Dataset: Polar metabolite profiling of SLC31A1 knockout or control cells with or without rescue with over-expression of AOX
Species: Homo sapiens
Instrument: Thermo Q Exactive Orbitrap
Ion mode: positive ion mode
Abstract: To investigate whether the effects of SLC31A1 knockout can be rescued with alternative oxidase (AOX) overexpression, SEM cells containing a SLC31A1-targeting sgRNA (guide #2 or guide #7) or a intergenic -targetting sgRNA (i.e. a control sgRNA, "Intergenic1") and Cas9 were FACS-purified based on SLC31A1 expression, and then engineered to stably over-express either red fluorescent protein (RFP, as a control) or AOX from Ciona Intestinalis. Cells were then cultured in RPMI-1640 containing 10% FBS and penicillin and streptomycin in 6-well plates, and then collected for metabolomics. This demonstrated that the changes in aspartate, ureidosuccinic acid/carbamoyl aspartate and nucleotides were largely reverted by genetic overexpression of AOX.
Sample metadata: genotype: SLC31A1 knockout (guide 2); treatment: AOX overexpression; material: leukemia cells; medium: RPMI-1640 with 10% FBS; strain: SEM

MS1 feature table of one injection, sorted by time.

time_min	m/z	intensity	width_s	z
18.00	705.833	1.8e5	12	-
18.00	991.254	1.6e5	13	-
18.00	274.791	1.5e5	24	-
18.00	217.104	1.4e5	15	-
18.00	972.715	1.3e5	32	-
18.00	784.731	1.2e5	13	-
18.00	214.940	8.6e4	7	-
18.02	234.933	2.9e5	31	-
18.02	426.867	2.3e5	25	-
18.02	561.826	2.1e5	25	-
18.02	812.299	1.7e5	19	-
18.02	846.737	1.5e5	15	-
18.02	292.908	8.6e4	40	-
18.05	433.330	1.2e5	122	-
18.05	210.943	9.4e4	16	-
18.07	340.864	2.7e5	25	-
18.07	128.940	2.0e5	13	-
18.07	235.015	2.0e5	13	-
18.07	877.741	1.2e5	15	-
18.10	854.286	2.5e5	23	-
18.10	234.824	2.0e5	29	-
18.10	209.942	1.4e5	31	-
18.10	253.931	1.3e5	26	-
18.10	279.158	9.8e4	123	-
18.12	378.878	1.3e5	35	-
18.12	128.971	1.2e5	7	-
18.12	90.091	1.2e5	62	-
18.12	418.870	1.1e5	12	-
18.12	275.034	1.0e5	10	-
18.15	180.964	2.9e5	30	-
18.15	286.928	1.9e5	34	-
18.15	139.123	1.2e5	117	-
18.15	101.060	1.1e5	12	-
18.15	331.001	7.7e4	13	-
18.15	342.895	7.6e4	7	-
18.15	206.943	5.8e4	22	-
18.17	123.055	2.8e5	12	-
18.17	106.972	1.8e5	13	-
18.17	484.895	1.5e5	18	-
18.17	819.784	8.8e4	9	-
18.17	861.772	7.6e4	6	-
18.19	100.112	1.2e5	58	-
18.19	163.133	1.1e5	124	-
18.19	186.944	9.6e4	22	-
18.19	883.754	9.5e4	7	-
18.19	631.811	5.8e4	7	-
18.22	608.776	2.1e5	12	-
18.22	652.764	1.6e5	13	-
18.22	170.096	1.1e5	119	-
18.22	810.766	7.0e4	6	-
18.22	150.027	6.7e4	21	-
18.22	146.980	5.1e4	23	-
18.24	838.759	1.3e5	10	-
18.24	860.740	6.8e4	7	-
18.27	524.820	3.0e5	13	-
18.27	608.802	2.7e5	12	-
18.27	674.741	2.1e5	12	-
18.27	754.777	1.4e5	10	-
18.27	436.839	1.4e5	12	-
18.27	922.745	9.6e4	10	-
18.27	798.743	9.2e4	12	-
18.27	984.745	9.1e4	10	-
18.27	944.723	8.4e4	7	-
18.27	780.706	7.9e4	9	-
18.27	735.803	6.1e4	9	-
18.27	842.703	6.1e4	13	-
18.27	116.071	5.3e4	50	-
18.27	442.835	5.0e4	6	-
18.27	175.090	5.0e4	111	-
18.27	135.102	4.7e4	107	-
18.27	178.035	3.9e4	17	-
18.27	230.140	3.7e4	71	-
18.29	670.801	2.9e5	10	-
18.29	648.818	2.4e5	15	-
18.29	692.778	2.4e5	13	-
18.29	546.803	2.3e5	10	-
18.29	732.799	2.3e5	9	-
18.29	630.781	2.1e5	12	-
18.29	714.762	2.1e5	12	-
18.29	330.876	2.0e5	15	-
18.29	816.781	1.4e5	12	-
18.29	776.760	1.1e5	10	-
18.29	736.745	1.1e5	10	-
18.29	160.181	8.5e4	104	-
18.29	758.726	5.6e4	17	-
18.29	374.865	4.8e4	10	-
18.29	112.039	4.7e4	54	-
18.29	176.092	3.9e4	105	-
18.29	266.923	3.5e4	9	-
18.32	564.837	2.9e5	12	-
18.32	586.819	2.9e5	15	-
18.32	900.763	1.5e5	9	-
18.32	129.139	1.4e5	113	-
18.32	748.768	1.4e5	14	-
18.32	690.716	1.1e5	11	-
18.32	626.835	1.1e5	10	-
18.32	730.738	1.0e5	14	-
18.32	710.816	1.0e5	10	-
18.32	144.973	9.1e4	15	-
18.32	336.871	7.0e4	17	-
